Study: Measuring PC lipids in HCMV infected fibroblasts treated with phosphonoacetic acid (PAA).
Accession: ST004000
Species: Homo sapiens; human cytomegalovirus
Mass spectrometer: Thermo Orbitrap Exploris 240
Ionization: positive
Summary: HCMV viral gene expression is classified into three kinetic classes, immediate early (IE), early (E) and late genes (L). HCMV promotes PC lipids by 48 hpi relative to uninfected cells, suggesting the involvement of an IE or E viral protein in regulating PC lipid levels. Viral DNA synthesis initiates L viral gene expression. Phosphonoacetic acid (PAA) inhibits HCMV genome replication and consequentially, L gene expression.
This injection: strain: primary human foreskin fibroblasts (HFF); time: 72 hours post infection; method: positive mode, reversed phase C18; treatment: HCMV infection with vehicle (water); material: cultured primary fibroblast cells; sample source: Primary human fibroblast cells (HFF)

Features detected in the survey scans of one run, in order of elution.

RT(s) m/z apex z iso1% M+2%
109 783.550 6.1e4 - - -
110 261.110 6.5e4 - - -
110 442.068 6.0e4 - - -
111 306.017 9.6e4 - - -
111 422.290 7.5e4 - - -
114 542.593 6.6e4 - - -
115 572.204 9.8e4 - - -
115 516.141 7.8e4 - - -
116 274.274 1.1e5 - - -
116 321.030 9.9e4 - - -
117 203.004 2.3e5 - - -
117 277.180 2.0e5 1 23 -
117 221.117 1.1e5 - - -
117 320.032 9.4e4 - - -
117 295.190 8.6e4 - - -
117 438.164 7.6e4 - - -
118 217.019 7.5e5 - - -
118 319.033 6.8e5 - - -
118 225.196 2.8e5 - - -
118 432.098 1.9e5 - - -
118 350.969 1.7e5 - - -
118 346.974 1.5e5 - - -
118 335.185 1.4e5 - - -
118 421.047 1.3e5 - - -
118 327.008 1.2e5 - - -
118 456.084 9.0e4 - - -
118 442.337 8.9e4 1 22 -
118 594.118 8.5e4 - - -
118 470.993 8.1e4 - - -
118 307.154 7.3e4 - - -
118 411.026 7.2e4 - - -
118 274.142 7.1e4 - - -
118 452.180 6.6e4 - - -
118 410.935 6.2e4 - - -
119 333.049 6.2e5 - - -
119 500.379 2.8e5 - - -
119 332.958 2.1e5 - - -
119 364.984 1.9e5 1 22 17
119 262.970 1.8e5 - - -
119 502.126 1.7e5 - - -
119 439.057 1.4e5 1 42 -
119 318.942 1.3e5 - - -
119 513.040 1.3e5 1 29 -
119 499.024 1.3e5 1 41 -
119 329.005 1.1e5 - - -
119 230.981 1.1e5 - - -
119 232.035 9.6e4 - - -
119 292.001 8.6e4 - - -
119 219.016 7.6e4 - - -
119 436.306 7.1e4 - - -
119 397.010 6.6e4 - - -
119 251.047 6.6e4 - - -
119 540.597 6.0e4 - - -
120 276.986 3.2e5 - - -
120 425.042 1.3e5 - - -
120 269.175 1.2e5 - - -
120 396.117 1.1e5 - - -
120 654.086 9.2e4 1 35 -
120 259.066 7.4e4 - - -
120 233.032 6.8e4 - - -
120 207.102 6.3e4 - - -
121 291.002 5.0e5 - - -
121 379.000 2.5e5 - - -
121 393.016 2.2e5 1 23 13
121 407.031 1.5e5 - - -
121 338.342 9.0e4 - - -
121 548.077 9.0e4 - - -
121 393.291 8.7e4 - - -
121 214.024 8.6e4 - - -
121 433.331 7.7e4 - - -
121 335.046 7.0e4 - - -
121 244.996 6.7e4 - - -
121 403.233 6.7e4 - - -
122 246.976 1.8e5 - - -
122 453.073 1.3e5 - - -
122 232.960 1.3e5 - - -
122 336.953 9.1e4 - - -
122 307.014 6.7e4 - - -
122 474.094 6.0e4 - - -
123 227.040 3.0e5 - - -
123 260.991 2.0e5 - - -
123 562.092 1.4e5 1 39 -
123 485.008 1.2e5 - - -
123 622.150 1.1e5 - - -
123 216.965 9.6e4 - - -
123 488.110 8.2e4 - - -
123 218.019 8.1e4 - - -
123 366.721 6.8e4 - - -
123 235.133 6.4e4 - - -
123 640.070 6.1e4 - - -
124 213.025 6.9e5 - - -
124 375.096 5.8e5 1 22 -
124 558.421 4.4e5 1 34 10
124 245.051 4.0e5 - - -
124 424.148 1.7e5 - - -
124 277.143 1.1e5 - - -
124 682.117 1.1e5 1 40 27
124 275.007 1.1e5 - - -
124 760.585 1.1e5 - - -
124 363.217 9.4e4 - - -
124 415.211 9.2e4 - - -
124 527.055 7.8e4 - - -
124 251.164 6.7e4 - - -
124 786.601 6.6e4 - - -
124 534.061 6.1e4 - - -
124 424.680 5.9e4 - - -
125 305.017 5.6e5 - - -
125 608.134 1.5e5 1 50 -
125 678.213 6.2e4 - - -
126 668.101 1.1e5 - - -
126 466.195 9.3e4 - - -
126 728.159 7.7e4 - - -
126 484.635 6.1e4 - - -
127 248.955 1.1e5 - - -
127 501.383 8.0e4 - - -
127 558.188 7.4e4 - - -
128 304.300 5.5e5 1 23 -
128 480.211 1.0e5 - - -
128 435.322 9.6e4 - - -
128 334.048 9.4e4 - - -
128 544.173 8.4e4 1 40 -
128 426.677 6.2e4 - - -
128 377.092 6.1e4 - - -
129 576.108 1.1e5 - - -
129 484.115 7.8e4 - - -
129 435.062 6.9e4 - - -
129 223.133 6.6e4 - - -
129 380.000 6.0e4 - - -
131 209.190 2.7e5 - - -
131 604.139 6.5e4 - - -
132 616.463 4.6e5 1 31 -
133 481.104 8.2e4 1 27 -
134 530.157 1.8e5 1 34 -
134 389.112 9.2e4 - - -
134 586.220 8.5e4 - - -
134 494.226 7.9e4 - - -
135 614.251 6.9e4 - - -
137 410.133 1.3e5 - - -
137 590.124 1.1e5 - - -
137 367.238 1.0e5 1 35 -
138 714.143 8.1e4 - - -
140 307.248 1.3e5 1 26 -
141 361.080 5.8e5 1 17 -
143 674.505 3.3e5 - - -
144 600.235 1.0e5 - - -
146 675.508 1.5e5 1 26 -
146 516.141 1.2e5 - - -
148 467.089 9.3e4 - - -
148 324.194 7.6e4 - - -
148 258.147 6.3e4 - - -
149 211.169 6.2e4 - - -
153 732.547 1.7e5 - - -
154 636.166 1.3e5 - - -
154 403.127 9.9e4 1 23 -
158 733.551 7.2e4 - - -
168 225.209 6.0e4 - - -
169 790.589 8.4e4 - - -
171 760.585 8.1e4 - - -
172 508.242 6.2e4 1 28 -
173 389.111 3.5e5 - - -
173 438.164 1.2e5 - - -
173 241.038 7.9e4 - - -
174 223.064 2.9e5 - - -
174 616.177 6.6e4 - - -
181 558.188 7.7e4 1 35 -
182 225.043 1.0e5 - - -
185 544.173 1.4e5 1 45 -
188 708.489 7.3e4 - - -
190 345.185 1.0e5 - - -
190 267.172 9.4e4 - - -
190 300.290 7.7e4 1 22 -
190 628.266 6.5e4 1 50 -
191 282.279 1.4e5 - - -
192 664.463 9.3e4 - - -
192 664.197 7.0e4 - - -
192 614.251 6.4e4 - - -
196 332.331 2.3e5 1 25 -
196 399.251 1.5e5 1 18 -
196 620.437 9.8e4 1 37 -
198 576.410 1.0e5 1 36 -
199 468.308 1.6e5 - - -
201 532.384 8.4e4 1 29 -
211 650.181 6.7e4 - - -
219 217.019 6.3e4 - - -
232 513.842 4.4e5 - - -
242 494.324 5.2e5 1 30 5
242 466.195 1.2e5 - - -
242 441.334 9.8e4 - - -
243 417.143 1.4e5 - - -
244 389.111 2.7e5 1 23 13
244 305.017 6.3e4 - - -
251 642.282 8.2e4 - - -
251 504.299 7.6e4 - - -
251 302.305 6.9e4 - - -
253 482.324 8.6e4 - - -
254 568.339 1.4e5 1 41 -
254 478.293 7.0e4 - - -
255 544.340 5.8e5 1 32 9
255 503.296 4.2e5 - - -
255 526.293 4.2e5 - - -
